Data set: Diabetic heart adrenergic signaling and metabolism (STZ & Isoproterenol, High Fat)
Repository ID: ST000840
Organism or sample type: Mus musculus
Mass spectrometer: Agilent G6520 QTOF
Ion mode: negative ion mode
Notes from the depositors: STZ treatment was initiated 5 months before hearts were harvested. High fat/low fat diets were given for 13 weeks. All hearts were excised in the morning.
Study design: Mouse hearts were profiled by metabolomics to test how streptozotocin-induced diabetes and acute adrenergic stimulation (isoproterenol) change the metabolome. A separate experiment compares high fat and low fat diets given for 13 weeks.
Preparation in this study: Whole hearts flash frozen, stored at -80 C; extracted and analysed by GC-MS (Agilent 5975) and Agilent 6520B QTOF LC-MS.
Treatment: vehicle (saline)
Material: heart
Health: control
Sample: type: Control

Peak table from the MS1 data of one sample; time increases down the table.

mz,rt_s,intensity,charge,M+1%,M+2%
814.522,401,9.5e2,-,-,-
247.034,401,8.4e2,-,-,-
380.080,401,8.0e2,-,-,-
171.095,402,2.3e3,-,-,-
292.061,402,8.7e2,-,-,-
258.910,403,9.0e2,-,-,-
958.202,403,8.7e2,-,-,-
331.244,404,1.3e3,-,-,-
777.529,404,1.2e3,-,-,-
813.512,404,1.1e3,-,-,-
359.102,404,9.7e2,-,-,-
292.057,404,8.7e2,-,-,-
242.068,405,1.3e3,-,-,-
895.579,405,8.0e2,-,-,-
796.513,407,1.1e3,-,-,-
271.088,408,1.3e3,-,-,-
177.033,408,8.6e2,-,-,-
208.057,409,9.9e2,-,-,-
845.546,410,3.2e3,-,-,-
887.591,410,1.1e3,-,-,-
479.158,410,9.4e2,-,-,-
874.553,411,8.6e2,-,-,-
772.506,411,8.5e2,-,-,-
645.280,412,2.9e3,1,37,18
881.509,412,1.8e3,-,-,-
726.482,412,8.5e2,-,-,-
853.544,413,1.5e3,-,-,-
823.541,413,8.9e2,-,-,-
846.574,415,2.1e3,-,-,-
821.526,415,1.7e3,-,-,-
391.272,415,9.4e2,-,-,-
671.444,416,1.3e3,-,-,-
879.565,417,1.6e3,-,-,-
277.205,417,9.1e2,-,-,-
730.460,417,8.8e2,-,-,-
813.501,417,8.2e2,-,-,-
208.052,418,1.2e3,-,-,-
699.465,418,9.7e2,-,-,-
247.028,418,8.4e2,-,-,-
852.543,419,2.9e3,-,-,-
772.494,419,1.3e3,-,-,-
309.206,419,1.0e3,-,-,-
697.457,420,3.2e3,-,-,-
876.549,420,9.0e2,-,-,-
146.019,420,8.6e2,-,-,-
937.598,421,1.1e3,1,52,-
829.517,421,8.5e2,-,-,-
854.516,422,2.5e3,1,51,-
756.525,422,2.3e3,1,60,-
164.061,422,1.2e3,-,-,-
769.514,422,1.1e3,-,-,-
163.031,422,1.1e3,-,-,-
683.567,422,9.5e2,-,-,-
795.506,423,2.8e3,-,-,-
202.039,423,2.1e3,-,-,-
824.533,423,2.1e3,-,-,-
880.540,424,1.8e3,-,-,-
129.084,424,1.5e3,-,-,-
847.586,424,9.3e2,-,-,-
782.537,425,1.0e3,1,50,-
145.079,426,3.3e3,-,-,-
878.560,426,2.4e3,-,-,-
238.014,426,2.3e3,-,-,-
379.069,426,9.6e2,-,-,-
771.490,427,3.2e3,-,-,-
622.282,427,3.1e3,1,29,-
814.517,427,1.1e3,-,-,-
175.084,428,2.1e3,-,-,-
309.209,428,1.2e3,-,-,-
698.462,429,2.1e3,-,-,-
211.995,429,1.2e3,-,-,-
887.591,429,9.7e2,-,-,-
832.487,430,8.8e2,-,-,-
93.029,431,1.6e3,-,-,-
211.000,431,1.4e3,-,-,-
805.504,432,1.1e3,-,-,-
680.227,432,8.2e2,-,-,-
677.223,433,3.4e3,1,34,-
657.254,433,1.9e3,1,33,-
309.265,433,1.2e3,-,-,-
240.011,433,9.1e2,-,-,-
724.476,433,8.3e2,-,-,-
407.140,434,1.2e3,-,-,-
730.462,434,9.2e2,-,-,-
641.248,436,1.8e3,1,41,-
855.509,436,1.3e3,-,-,-
268.064,436,1.0e3,-,-,-
116.954,436,8.4e2,-,-,-
465.147,437,1.1e3,-,-,-
659.252,437,9.4e2,-,-,-
381.359,437,8.8e2,-,-,-
805.517,438,1.3e3,-,-,-
679.226,439,1.7e3,-,-,-
834.493,439,1.6e3,-,-,-
757.528,439,1.3e3,-,-,-
157.112,439,1.0e3,-,-,-
823.548,439,9.6e2,-,-,-
621.579,439,9.1e2,-,-,-
247.034,439,8.1e2,-,-,-
159.094,441,4.4e3,-,-,-
